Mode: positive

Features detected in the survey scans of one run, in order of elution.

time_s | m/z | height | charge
782 | 125.968 | 1.0e1 | -
782 | 338.280 | 8.1e0 | -
783 | 337.282 | 2.4e1 | -
783 | 111.982 | 9.4e0 | -
783 | 178.991 | 9.1e0 | -
783 | 101.008 | 8.9e0 | -
784 | 140.957 | 1.0e1 | -
784 | 491.278 | 3.0e0 | -
784 | 101.964 | 7.1e0 | -
784 | 100.078 | 3.0e0 | -
785 | 158.968 | 3.3e1 | -
785 | 284.916 | 1.4e1 | -
785 | 100.016 | 1.4e1 | -
785 | 156.989 | 1.3e1 | -
785 | 166.991 | 5.9e0 | -
785 | 283.272 | 4.1e0 | -
785 | 130.011 | 3.0e0 | -
785 | 205.207 | 3.0e0 | -
785 | 491.278 | 3.0e0 | -
785 | 241.886 | 3.4e1 | -
785 | 115.968 | 2.8e1 | -
785 | 223.990 | 2.6e1 | -
785 | 128.952 | 1.9e1 | -
785 | 195.996 | 4.1e0 | -
785 | 520.506 | 2.0e0 | -
786 | 125.973 | 1.2e1 | -
786 | 239.903 | 3.0e0 | -
787 | 165.991 | 2.2e1 | -
787 | 117.963 | 2.0e1 | -
787 | 155.972 | 5.1e0 | -
787 | 109.022 | 3.0e0 | -
787 | 101.511 | 7.8e0 | -
787 | 158.002 | 6.1e0 | -
788 | 243.889 | 3.1e1 | -
788 | 140.467 | 5.8e0 | -
789 | 165.988 | 1.7e1 | -
789 | 224.998 | 5.1e0 | -
789 | 102.509 | 4.8e0 | -
789 | 112.969 | 6.7e0 | -
790 | 241.889 | 3.0e1 | -
790 | 125.965 | 1.0e1 | -
790 | 109.529 | 4.1e0 | -
790 | 144.986 | 1.5e1 | -
790 | 100.954 | 7.1e0 | -
790 | 110.515 | 3.1e0 | -
791 | 140.998 | 3.6e1 | -
791 | 130.969 | 1.3e1 | -
791 | 435.247 | 4.1e0 | -
791 | 117.962 | 1.3e1 | -
792 | 491.151 | 4.1e0 | -
793 | 149.988 | 9.5e0 | -
793 | 103.961 | 5.1e0 | -
793 | 112.436 | 2.0e0 | -
793 | 639.162 | 4.1e0 | -
794 | 145.956 | 2.1e1 | -
794 | 165.991 | 1.9e1 | -
794 | 142.987 | 1.2e1 | -
794 | 159.975 | 7.1e0 | -
794 | 482.406 | 6.1e0 | -
794 | 112.110 | 5.1e0 | -
794 | 115.969 | 2.5e1 | -
794 | 102.123 | 9.1e0 | -
795 | 243.886 | 3.3e1 | -
795 | 169.989 | 6.1e0 | -
795 | 142.957 | 3.0e0 | -
795 | 841.501 | 2.0e0 | -
795 | 140.993 | 3.2e1 | -
795 | 144.985 | 1.4e1 | -
795 | 128.948 | 1.0e1 | -
795 | 116.976 | 6.1e0 | -
796 | 156.989 | 1.2e1 | -
796 | 223.993 | 2.8e1 | -
797 | 101.071 | 2.3e1 | -
797 | 141.991 | 2.6e1 | -
797 | 284.916 | 1.6e1 | -
797 | 303.890 | 5.1e0 | -
798 | 159.968 | 8.1e0 | -
798 | 578.182 | 3.0e0 | -
798 | 158.964 | 2.7e1 | -
798 | 539.194 | 1.5e1 | -
798 | 114.017 | 9.1e0 | -
798 | 130.012 | 4.1e0 | -
799 | 113.965 | 2.9e1 | -
799 | 112.919 | 2.0e0 | -
799 | 527.411 | 3.0e0 | -
800 | 483.278 | 1.2e1 | -
800 | 101.506 | 8.1e0 | -
800 | 117.960 | 1.4e1 | -
801 | 541.194 | 6.1e0 | -
801 | 102.010 | 6.1e0 | -
801 | 109.024 | 3.0e0 | -
802 | 140.997 | 3.2e1 | -
802 | 286.910 | 6.1e0 | -
802 | 153.953 | 3.0e0 | -
802 | 312.259 | 1.6e1 | -
802 | 101.965 | 6.1e0 | -
803 | 186.980 | 3.6e1 | -
803 | 102.127 | 8.4e0 | -
803 | 125.974 | 8.1e0 | -
803 | 140.476 | 6.1e0 | -
803 | 115.965 | 3.0e1 | -
803 | 158.003 | 7.5e0 | -
803 | 124.963 | 7.1e0 | -
804 | 195.998 | 7.1e0 | -
804 | 510.444 | 7.1e0 | -
804 | 639.158 | 6.4e0 | -
804 | 580.572 | 3.0e0 | -
804 | 100.958 | 8.2e0 | -
804 | 114.013 | 8.1e0 | -
804 | 109.525 | 5.1e0 | -
805 | 473.256 | 5.7e0 | -
805 | 337.284 | 1.7e1 | -
805 | 258.909 | 8.1e0 | -
805 | 290.603 | 7.1e0 | -
805 | 112.119 | 4.1e0 | -
805 | 217.119 | 3.0e0 | -
806 | 160.978 | 7.8e0 | -
806 | 114.978 | 5.1e0 | -
806 | 111.702 | 4.1e0 | -
806 | 293.887 | 4.1e0 | -
807 | 154.967 | 1.8e1 | -
807 | 110.928 | 3.0e0 | -
807 | 302.992 | 7.1e0 | -
808 | 158.969 | 2.7e1 | -
808 | 185.985 | 1.0e1 | -
808 | 161.975 | 7.1e0 | -
808 | 140.466 | 5.1e0 | -
809 | 101.013 | 1.2e1 | -
809 | 576.553 | 6.1e0 | -
809 | 114.018 | 1.0e1 | -
809 | 153.960 | 8.6e0 | -
810 | 186.986 | 2.8e1 | -
810 | 102.132 | 9.1e0 | -
810 | 716.209 | 4.1e0 | -
810 | 459.851 | 2.0e0 | -
810 | 223.991 | 2.3e1 | -
810 | 487.361 | 1.4e1 | -
811 | 101.071 | 1.5e1 | -
811 | 270.093 | 1.3e1 | -
811 | 102.509 | 5.1e0 | -
811 | 109.516 | 4.1e0 | -
811 | 702.521 | 3.0e0 | -
811 | 620.599 | 3.0e0 | -
812 | 465.263 | 2.7e1 | -
812 | 447.257 | 1.6e1 | -
812 | 112.568 | 4.1e0 | -
812 | 640.118 | 4.1e0 | -
812 | 101.009 | 1.1e1 | -
812 | 447.249 | 1.1e1 | -
812 | 146.986 | 6.1e0 | -
812 | 169.976 | 4.1e0 | -
812 | 102.013 | 4.1e0 | -
813 | 142.995 | 1.8e1 | -
813 | 791.579 | 3.0e0 | -
813 | 241.885 | 2.9e1 | -
813 | 256.922 | 1.5e1 | -
813 | 540.230 | 5.1e0 | -
813 | 295.882 | 4.1e0 | -
813 | 618.605 | 3.5e0 | -
814 | 100.962 | 6.1e0 | -
814 | 163.983 | 4.1e0 | -
814 | 112.518 | 3.3e1 | -
814 | 158.962 | 2.6e1 | -
814 | 101.510 | 1.3e1 | -
814 | 747.572 | 3.0e0 | -
815 | 101.965 | 6.1e0 | -
815 | 149.987 | 4.1e0 | -
815 | 448.373 | 4.1e0 | -
815 | 113.968 | 2.7e1 | -
815 | 141.958 | 2.6e1 | -
815 | 144.985 | 1.5e1 | -
815 | 452.394 | 4.1e0 | -
815 | 511.494 | 2.0e0 | -
816 | 137.963 | 7.1e0 | -
816 | 109.519 | 5.1e0 | -
816 | 138.978 | 1.0e1 | -
816 | 550.506 | 3.0e0 | -
816 | 394.351 | 3.0e0 | -
817 | 287.910 | 6.1e0 | -
818 | 509.292 | 5.1e0 | -
818 | 600.471 | 3.0e0 | -
818 | 451.168 | 3.0e0 | -
819 | 145.957 | 2.1e1 | -
819 | 142.989 | 1.6e1 | -
819 | 465.260 | 1.5e1 | -
819 | 337.278 | 1.3e1 | -
819 | 101.506 | 1.0e1 | -
819 | 187.979 | 6.1e0 | -
819 | 464.412 | 3.0e0 | -
819 | 108.026 | 4.1e0 | -
819 | 215.121 | 3.0e0 | -
819 | 449.355 | 2.0e0 | -
819 | 174.969 | 2.0e0 | -
820 | 312.257 | 1.3e1 | -
820 | 130.969 | 7.1e0 | -
820 | 151.995 | 5.1e0 | -
820 | 927.274 | 5.8e0 | -
821 | 115.969 | 2.8e1 | -
821 | 128.951 | 7.3e0 | -
821 | 112.520 | 2.5e1 | -
